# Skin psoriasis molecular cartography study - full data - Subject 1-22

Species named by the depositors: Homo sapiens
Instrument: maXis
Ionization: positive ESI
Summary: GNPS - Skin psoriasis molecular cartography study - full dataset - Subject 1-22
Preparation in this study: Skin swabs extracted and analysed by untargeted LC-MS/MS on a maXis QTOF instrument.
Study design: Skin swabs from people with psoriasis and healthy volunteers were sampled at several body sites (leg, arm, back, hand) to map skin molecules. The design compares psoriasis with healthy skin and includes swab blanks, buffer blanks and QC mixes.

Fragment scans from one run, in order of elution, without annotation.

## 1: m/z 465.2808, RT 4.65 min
95.086,0.505 | 149.097,0.495 |
168.072,0.542 | 171.101,0.439 |
172.106,0.720 | 173.094,0.523 |
175.153,0.449 | 183.065,0.579 |
188.099,0.467 | 201.087,0.551 |
202.100,0.523 | 220.146,0.467 |
223.141,0.542 | 227.128,1.000 |
228.134,0.476 | 235.025,0.458 |
238.086,0.458 | 245.134,0.822 |
255.151,0.467 | 259.159,0.943 |
259.894,0.636 | 270.055,0.439 |
278.247,0.654 | 318.142,0.570 |
319.157,0.607 | 353.265,0.439 |
360.215,0.476 | 411.250,0.598 |
419.985,0.458 | 421.151,0.560 |
425.216,0.636 | 429.242,0.859 |
430.251,0.523 | 432.251,0.579 |
433.181,0.542 | 447.241,0.439

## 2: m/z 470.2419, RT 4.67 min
134.065,0.525 | 163.097,0.913 |
171.103,0.575 | 183.107,1.000 |
187.102,0.575 | 193.069,0.787 |
197.126,0.663 | 205.115,0.550 |
211.132,0.663 | 227.132,0.700 |
236.099,0.500 | 239.068,0.825 |
243.124,0.663 | 247.083,0.650 |
260.186,0.600 | 287.205,0.612 |
290.188,0.900 | 293.213,0.600 |
305.120,0.625 | 307.217,0.525 |
313.162,0.638 | 319.114,0.525 |
327.230,0.650 | 369.082,0.500 |
369.193,0.725 | 417.260,0.713 |
418.262,0.575 | 423.197,0.775 |
427.202,0.688 | 435.256,0.775 |
451.221,0.550 | 451.277,0.725 |
451.341,0.812 | 452.313,0.638 |
456.223,0.600 | 466.364,0.563

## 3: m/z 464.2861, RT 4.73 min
83.053,0.228 | 99.117,0.198 |
103.037,0.241 | 113.062,0.267 |
149.034,0.332 | 149.059,0.271 |
157.090,0.271 | 161.062,0.228 |
167.032,0.246 | 173.002,0.207 |
173.083,0.271 | 182.122,0.194 |
193.093,0.246 | 199.031,0.246 |
203.110,0.323 | 212.101,0.190 |
213.011,0.211 | 223.096,0.185 |
227.126,0.203 | 241.147,0.263 |
243.149,0.190 | 245.136,1.000 |
253.144,0.194 | 268.167,0.172 |
296.182,0.233 | 329.157,0.177 |
347.219,0.181 | 383.761,0.198 |
407.250,0.207 | 411.242,0.246 |
421.159,0.224 | 427.264,0.362 |
429.246,0.655 | 443.222,0.172 |
458.221,0.220 | 462.299,0.198

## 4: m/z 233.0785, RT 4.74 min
155.066,0.306 | 191.025,0.326 |
199.095,0.542 | 200.031,0.465 |
204.035,0.194 | 210.876,0.132 |
211.074,0.104 | 211.265,0.076 |
212.271,0.125 | 217.105,0.451 |
233.081,1.000

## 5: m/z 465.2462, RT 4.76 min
100.074,0.465 | 109.100,0.352 |
149.060,0.380 | 159.115,0.380 |
167.110,0.486 | 189.054,0.521 |
189.084,0.394 | 208.110,0.366 |
208.830,0.338 | 225.105,0.401 |
233.148,0.394 | 237.077,0.430 |
245.140,0.394 | 251.083,0.380 |
251.134,0.423 | 253.135,0.359 |
255.166,0.373 | 267.116,0.479 |
267.152,0.366 | 280.121,0.394 |
281.110,0.542 | 291.143,0.331 |
291.184,0.472 | 297.143,0.451 |
335.179,0.408 | 338.693,0.380 |
350.211,0.437 | 359.264,0.366 |
387.207,0.366 | 400.160,0.465 |
403.192,0.387 | 403.228,0.387 |
412.139,0.408 | 429.243,0.394 |
431.321,0.345 | 465.250,1.000

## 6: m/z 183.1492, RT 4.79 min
100.072,0.448 | 116.886,0.259 |
117.974,0.357 | 125.058,0.741 |
131.970,0.392 | 138.135,0.385 |
141.963,0.385 | 143.121,0.329 |
156.141,1.000 | 157.143,0.315 |
159.974,0.301 | 164.930,0.105 |
165.165,0.133 | 165.860,0.133 |
166.124,0.315

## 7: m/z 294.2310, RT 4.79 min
99.111,0.267 | 111.082,0.573 |
132.068,0.336 | 134.976,0.275 |
137.097,0.557 | 151.096,0.366 |
159.118,0.344 | 160.059,0.252 |
171.137,0.733 | 173.078,0.374 |
179.063,0.351 | 189.123,0.260 |
205.052,0.321 | 211.100,0.328 |
216.036,0.366 | 226.091,0.290 |
239.157,0.611 | 241.126,0.504 |
245.065,0.405 | 255.116,0.092 |
266.029,0.260 | 275.990,0.344 |
277.215,1.000 | 278.188,0.115 |
283.715,0.122

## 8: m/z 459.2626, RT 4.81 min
83.044,0.540 | 89.063,0.451 |
99.042,0.434 | 140.067,0.540 |
171.103,0.531 | 183.102,0.442 |
185.122,0.504 | 194.131,0.478 |
201.024,0.363 | 201.145,0.496 |
222.162,0.363 | 227.129,0.540 |
239.089,0.398 | 240.231,0.381 |
242.966,0.363 | 246.134,0.575 |
253.147,0.540 | 254.157,1.000 |
255.287,0.381 | 257.196,0.372 |
271.152,0.593 | 280.167,0.363 |
312.157,0.451 | 333.245,0.469 |
337.110,0.416 | 369.150,0.478 |
371.327,0.398 | 397.262,0.389 |
405.258,0.363 | 406.227,0.478 |
411.191,0.372 | 423.230,0.372 |
439.288,0.620 | 439.334,0.522 |
441.243,0.504 | 443.243,0.389

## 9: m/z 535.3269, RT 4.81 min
107.087,0.716 | 115.077,0.610 |
140.069,0.726 | 143.111,0.474 |
147.113,0.610 | 149.094,0.568 |
154.097,0.579 | 183.108,0.495 |
189.109,0.579 | 201.089,0.568 |
209.089,0.610 | 215.145,0.769 |
221.111,0.474 | 245.140,0.505 |
255.045,0.589 | 281.073,0.537 |
286.239,0.495 | 287.010,0.547 |
292.138,0.495 | 309.115,0.589 |
309.685,0.684 | 317.149,0.547 |
317.206,0.516 | 319.107,0.526 |
327.230,0.495 | 374.186,0.589 |
377.196,0.558 | 381.323,0.516 |
389.150,0.579 | 405.246,0.631 |
407.201,0.631 | 409.137,0.526 |
485.335,0.505 | 497.276,0.516 |
533.311,0.474 | 535.331,1.000

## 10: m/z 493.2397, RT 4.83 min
109.102,0.128 | 121.040,0.119 |
123.147,0.145 | 140.067,0.112 |
153.092,0.147 | 177.123,0.130 |
179.108,0.112 | 191.102,0.124 |
225.126,0.158 | 232.063,0.126 |
233.112,0.154 | 245.177,0.189 |
249.110,0.217 | 263.163,0.114 |
275.201,0.158 | 279.126,0.126 |
281.153,0.124 | 283.150,0.121 |
289.017,0.124 | 297.106,0.117 |
297.161,0.133 | 304.203,0.117 |
320.113,0.149 | 329.139,0.140 |
388.652,0.177 | 412.239,0.140 |
423.021,0.114 | 435.841,0.126 |
447.211,0.170 | 451.429,0.117 |
456.057,0.128 | 456.267,0.135 |
457.307,0.133 | 462.713,0.126 |
491.309,0.175 | 493.241,1.000

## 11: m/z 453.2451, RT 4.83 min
119.087,0.382 | 132.063,0.350 |
139.055,0.388 | 154.092,0.344 |
157.095,0.325 | 173.140,0.401 |
183.137,0.382 | 189.106,0.287 |
202.131,0.331 | 209.137,0.331 |
225.111,0.325 | 227.057,0.401 |
227.123,0.293 | 247.173,0.280 |
253.147,0.503 | 259.173,0.280 |
263.160,0.306 | 263.244,0.331 |
265.134,0.299 | 267.119,0.344 |
285.197,0.293 | 299.162,0.299 |
331.208,0.287 | 351.204,0.388 |
351.210,0.318 | 365.063,0.357 |
413.754,0.306 | 417.235,0.363 |
417.276,0.325 | 434.290,0.325 |
435.266,0.344 | 437.324,0.312 |
450.264,0.376 | 451.163,0.287 |
451.282,0.318 | 453.246,1.000

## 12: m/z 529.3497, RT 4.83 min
90.977,0.143 | 99.042,0.158 |
135.119,0.174 | 163.062,0.193 |
163.114,0.149 | 171.088,0.177 |
184.128,0.171 | 189.120,0.171 |
205.084,0.155 | 207.136,0.196 |
209.080,0.168 | 215.003,0.161 |
223.090,0.174 | 233.795,0.227 |
242.204,0.196 | 261.116,0.196 |
268.127,0.174 | 274.150,0.140 |
288.682,0.186 | 295.194,0.140 |
313.165,0.171 | 344.114,0.174 |
376.138,0.143 | 395.240,0.165 |
432.994,0.177 | 438.843,0.171 |
439.288,0.146 | 459.307,0.165 |
473.364,0.183 | 475.264,0.168 |
482.230,0.186 | 506.289,0.180 |
513.295,0.155 | 527.248,0.165 |
527.333,0.174 | 529.350,1.000
